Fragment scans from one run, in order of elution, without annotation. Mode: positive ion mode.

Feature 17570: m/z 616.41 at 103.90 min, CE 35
Tall (> 40 %): 220.95	335.38	524.35	598.36 | Medium (10–40 %): 309.39	378.35	537.37	557.43	558.52	580.46

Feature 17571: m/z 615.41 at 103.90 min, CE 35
Tall (> 40 %): 523.42	597.36 | Medium (10–40 %): 221.03	286.14	307.36	377.35	407.27	579.55 | Short (≤ 10 %): 389.20	441.25

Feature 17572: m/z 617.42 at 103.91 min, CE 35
Tall (> 40 %): 600.52 | Medium (10–40 %): 286.08	286.94	309.38	310.34	312.28	335.57	336.56	582.43	599.56

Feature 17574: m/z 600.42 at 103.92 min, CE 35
Tall (> 40 %): 583.30 | Medium (10–40 %): 222.10	352.24	392.56	509.49	565.56 | Short (≤ 10 %): 379.23	508.78	521.19	586.20

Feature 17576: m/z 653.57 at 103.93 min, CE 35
Tall (> 40 %): 383.40	635.28 | Medium (10–40 %): 200.99	215.17	229.15	355.30	369.14	389.16	401.07	603.47

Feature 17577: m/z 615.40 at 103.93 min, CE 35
Tall (> 40 %): 523.43	597.54 | Medium (10–40 %): 221.10	286.24	333.41	377.34	441.37	557.33	579.57	596.89

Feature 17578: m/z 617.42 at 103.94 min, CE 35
Tall (> 40 %): 600.40 | Medium (10–40 %): 220.85	286.11	287.13	310.34	392.34	558.62	559.65	599.54 | Short (≤ 10 %): 221.91

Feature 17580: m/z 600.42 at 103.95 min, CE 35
Tall (> 40 %): 509.45	583.34 | Medium (10–40 %): 352.31	353.30	508.42	543.49 | Short (≤ 10 %): 221.05	222.16	507.47	586.42

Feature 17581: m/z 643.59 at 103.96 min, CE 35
Tall (> 40 %): 335.43 | Medium (10–40 %): 308.37	336.34	585.46	625.50 | Short (≤ 10 %): 334.34	356.04	389.45	597.62	599.16

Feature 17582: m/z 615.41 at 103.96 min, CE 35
Tall (> 40 %): 523.34	597.53 | Medium (10–40 %): 221.06	233.20	286.19	307.27	333.53	415.24	579.46	596.89

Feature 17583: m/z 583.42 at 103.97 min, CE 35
Tall (> 40 %): 371.16	565.41	566.38 | Medium (10–40 %): 221.16	287.27	375.23	491.45	492.45	547.46	567.35

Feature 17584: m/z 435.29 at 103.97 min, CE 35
Tall (> 40 %): 361.15	377.40	417.15 | Medium (10–40 %): 233.06	286.97	289.19	291.24	299.12	375.46	393.39

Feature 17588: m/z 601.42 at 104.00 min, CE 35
Tall (> 40 %): 583.44 | Medium (10–40 %): 221.25	353.19	508.56	509.47	565.35	568.53	586.60 | Short (≤ 10 %): 222.04	521.33

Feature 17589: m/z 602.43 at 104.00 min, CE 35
Tall (> 40 %): 584.49 | Medium (10–40 %): 239.14	247.09	509.39	510.39	544.99	570.11 | Short (≤ 10 %): 253.23	300.41	391.12

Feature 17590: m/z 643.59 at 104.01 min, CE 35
Tall (> 40 %): 335.45	336.37 | Medium (10–40 %): 308.12	585.56	625.44 | Short (≤ 10 %): 253.09	333.44	370.99	581.45	599.06

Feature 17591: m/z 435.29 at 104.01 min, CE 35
Tall (> 40 %): 417.29 | Medium (10–40 %): 159.03	223.17	250.87	285.42	335.31	361.19	376.26	377.24	416.16

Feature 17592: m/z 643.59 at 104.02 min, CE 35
Tall (> 40 %): 335.53	336.41	626.57 | Medium (10–40 %): 337.26	411.27	584.48	586.49	595.35	598.41	600.10

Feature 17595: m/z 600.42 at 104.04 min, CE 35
Tall (> 40 %): 584.47 | Medium (10–40 %): 352.26	386.30	412.10	495.27	510.52	535.41	544.20	579.48	585.28

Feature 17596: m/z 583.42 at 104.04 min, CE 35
Tall (> 40 %): 491.39	565.51 | Medium (10–40 %): 221.20	247.15	357.34	375.38	403.33	547.33	564.77 | Short (≤ 10 %): 490.57

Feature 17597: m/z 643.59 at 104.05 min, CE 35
Tall (> 40 %): 335.32 | Medium (10–40 %): 336.30	585.36	625.50 | Short (≤ 10 %): 308.32	394.40	539.45	611.23	624.66	626.47

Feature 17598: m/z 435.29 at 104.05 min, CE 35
Tall (> 40 %): 417.34 | Medium (10–40 %): 226.97	287.05	335.24	351.31	361.09	377.23	389.32	399.43	407.29

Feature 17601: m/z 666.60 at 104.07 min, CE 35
Tall (> 40 %): 599.46	616.66	617.41	630.91	635.07	647.97	648.66	649.32 | Medium (10–40 %): 603.17	620.24

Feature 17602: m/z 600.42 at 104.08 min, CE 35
Tall (> 40 %): 584.40 | Medium (10–40 %): 253.10	275.27	353.42	354.47	440.29	509.17	510.39	543.72	587.56

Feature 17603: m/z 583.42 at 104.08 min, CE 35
Tall (> 40 %): 565.27 | Medium (10–40 %): 221.11	375.34	490.88	491.51	509.34	547.31 | Short (≤ 10 %): 207.04	283.19	301.26

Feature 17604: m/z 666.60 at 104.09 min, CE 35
Tall (> 40 %): 310.24	601.63	619.54	622.58	632.37	650.56 | Medium (10–40 %): 280.93	600.80	618.66	649.78

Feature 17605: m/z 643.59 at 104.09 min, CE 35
Tall (> 40 %): 335.32	336.40	337.50	626.67 | Medium (10–40 %): 356.96	371.65	523.19	577.49	586.59	627.49

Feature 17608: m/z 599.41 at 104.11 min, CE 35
Tall (> 40 %): 507.33	581.41 | Medium (10–40 %): 221.06 | Short (≤ 10 %): 207.12	233.07	281.20	364.09	391.36	441.28	563.50

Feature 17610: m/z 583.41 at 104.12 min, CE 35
Tall (> 40 %): 565.43 | Medium (10–40 %): 221.08	403.34	491.30	509.38	547.48 | Short (≤ 10 %): 375.27	385.35	533.33	564.50

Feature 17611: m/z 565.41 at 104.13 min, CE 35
Tall (> 40 %): 281.29	309.36	547.48 | Medium (10–40 %): 221.13	282.20	299.29	310.39	327.27	357.25	473.36

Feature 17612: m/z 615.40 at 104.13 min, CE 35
Tall (> 40 %): 523.43	597.37 | Medium (10–40 %): 221.10	286.19	307.44	389.41	407.38 | Short (≤ 10 %): 227.19	273.25	333.39

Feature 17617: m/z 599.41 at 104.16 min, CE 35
Tall (> 40 %): 507.35	581.39 | Medium (10–40 %): 221.12	391.20 | Short (≤ 10 %): 299.29	364.29	377.32	441.42	489.41	563.43

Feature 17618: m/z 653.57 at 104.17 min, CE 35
Tall (> 40 %): 355.02	383.23	384.28	636.55 | Medium (10–40 %): 200.86	281.21	369.28	389.20	401.14	605.35

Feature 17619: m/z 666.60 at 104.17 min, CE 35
Tall (> 40 %): 310.41	601.23	622.45	650.40	651.40 | Medium (10–40 %): 519.52	604.96	618.84	619.58	636.51

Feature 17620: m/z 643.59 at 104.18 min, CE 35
Tall (> 40 %): 335.43	336.50	626.40	627.22 | Medium (10–40 %): 281.36	337.55	556.58	577.42	586.67	600.30

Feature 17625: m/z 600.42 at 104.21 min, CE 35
Tall (> 40 %): 221.13	507.35	508.46	581.40	582.40 | Medium (10–40 %): 237.16	299.17	352.30	365.26	520.40

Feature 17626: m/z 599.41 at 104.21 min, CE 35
Tall (> 40 %): 507.33	581.38 | Medium (10–40 %): 209.17	221.11	299.21	377.19	391.37	419.37	441.31	563.30

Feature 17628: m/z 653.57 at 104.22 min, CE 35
Tall (> 40 %): 355.10	383.27	401.16 | Medium (10–40 %): 201.04	214.97	384.41	389.35	605.34	635.77	636.55

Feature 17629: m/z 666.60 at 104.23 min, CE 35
Tall (> 40 %): 310.40	601.51	619.39	622.68	637.29	650.65 | Medium (10–40 %): 580.49	608.14	610.59	649.73

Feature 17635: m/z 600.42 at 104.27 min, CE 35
Tall (> 40 %): 221.13	352.20	507.38	508.38	581.40	582.42 | Medium (10–40 %): 377.27	391.36	520.40	567.46

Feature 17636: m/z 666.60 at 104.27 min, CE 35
Tall (> 40 %): 311.30	635.48	636.40	648.86	649.67 | Medium (10–40 %): 407.24	535.25	586.56	595.51	607.41

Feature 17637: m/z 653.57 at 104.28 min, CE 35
Tall (> 40 %): 383.32	635.64 | Medium (10–40 %): 200.97	215.01	219.01	355.33	389.36	401.23	603.28	634.76

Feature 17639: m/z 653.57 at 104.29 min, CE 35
Tall (> 40 %): 383.24	384.32 | Medium (10–40 %): 200.90	333.18	355.19	389.31	401.28	622.88	635.88	636.54

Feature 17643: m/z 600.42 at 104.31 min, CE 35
Tall (> 40 %): 352.23	507.36	508.36	520.27	581.40	582.42 | Medium (10–40 %): 221.16	299.12	583.42	585.53

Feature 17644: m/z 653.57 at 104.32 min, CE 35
Tall (> 40 %): 383.31	635.56 | Medium (10–40 %): 201.05	215.05	341.22	355.23	369.28	389.23	401.35	634.76

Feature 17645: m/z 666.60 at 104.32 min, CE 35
Tall (> 40 %): 618.38	648.96 | Medium (10–40 %): 353.14	449.32	535.22	579.66	600.47	621.12	631.29	649.68

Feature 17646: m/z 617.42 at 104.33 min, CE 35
Tall (> 40 %): 599.40 | Medium (10–40 %): 309.40	335.30	581.51 | Short (≤ 10 %): 279.31	429.14	515.07	541.71	543.12	568.00

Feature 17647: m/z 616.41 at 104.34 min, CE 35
Tall (> 40 %): 309.46	335.47	524.36	580.87	597.61	598.32	599.10 | Medium (10–40 %): 221.05	307.36	549.39

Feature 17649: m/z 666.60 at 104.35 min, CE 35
Tall (> 40 %): 600.14	649.40 | Medium (10–40 %): 286.91	313.21	617.57	618.37	631.56	636.39	650.19	650.92

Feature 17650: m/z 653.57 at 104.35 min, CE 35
Tall (> 40 %): 383.26 | Medium (10–40 %): 200.94	215.07	218.88	355.29	369.26	401.27	603.50	634.68	635.56

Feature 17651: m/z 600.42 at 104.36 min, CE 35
Tall (> 40 %): 583.39 | Medium (10–40 %): 353.30	433.53	491.48	509.36	521.49	565.31	568.34	582.35	584.53

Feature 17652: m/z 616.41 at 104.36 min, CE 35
Tall (> 40 %): 309.44	598.52 | Medium (10–40 %): 221.21	327.17	335.40	352.39	524.37	567.17	597.44	601.37

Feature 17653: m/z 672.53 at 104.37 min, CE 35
Tall (> 40 %): 655.19 | Short (≤ 10 %): 220.97	265.17	285.04	329.04	459.19	567.24	605.13	611.37	653.61

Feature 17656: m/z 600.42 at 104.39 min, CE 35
Tall (> 40 %): 583.39 | Medium (10–40 %): 239.32	352.22	353.17	508.37	509.43	521.29	527.26	543.52	586.13

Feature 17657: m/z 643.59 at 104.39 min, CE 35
Tall (> 40 %): 335.30 | Medium (10–40 %): 336.33	585.67	599.42	625.60 | Short (≤ 10 %): 308.41	309.11	583.23	593.58	597.75

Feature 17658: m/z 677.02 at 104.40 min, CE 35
Tall (> 40 %): 609.43	627.14	658.55	659.52 | Medium (10–40 %): 278.96	433.26	574.18	618.73	619.54	640.72

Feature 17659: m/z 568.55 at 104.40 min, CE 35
Tall (> 40 %): 550.60 | Medium (10–40 %): 330.22	551.59 | Short (≤ 10 %): 313.17	314.36	331.26	386.19	519.41

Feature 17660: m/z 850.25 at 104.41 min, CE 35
Tall (> 40 %): 761.62	789.45	813.16	831.65	832.93 | Medium (10–40 %): 265.27	267.19	627.38	647.37	747.05

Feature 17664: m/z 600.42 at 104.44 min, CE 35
Tall (> 40 %): 583.37 | Medium (10–40 %): 237.15	352.35	353.24	393.42	443.19	508.62	509.53	521.28	568.43

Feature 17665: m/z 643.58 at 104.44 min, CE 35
Tall (> 40 %): 335.46	336.43 | Medium (10–40 %): 585.58	599.51	612.33	625.50 | Short (≤ 10 %): 308.45	583.49	594.57	611.09

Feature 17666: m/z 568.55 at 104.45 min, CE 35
Tall (> 40 %): 550.61 | Medium (10–40 %): 330.29	551.56 | Short (≤ 10 %): 313.11	314.34	519.36

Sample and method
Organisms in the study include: Daucus carota, Capsicum annuum, Malus pumila, Brassica oleracea var. italica
Mass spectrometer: LTQ-FT (Thermo Fisher Scientific)
Sample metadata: organism: Capsicum annuum; isolate: KDRI2022_SE62_KP008; tissue: fruit
Title: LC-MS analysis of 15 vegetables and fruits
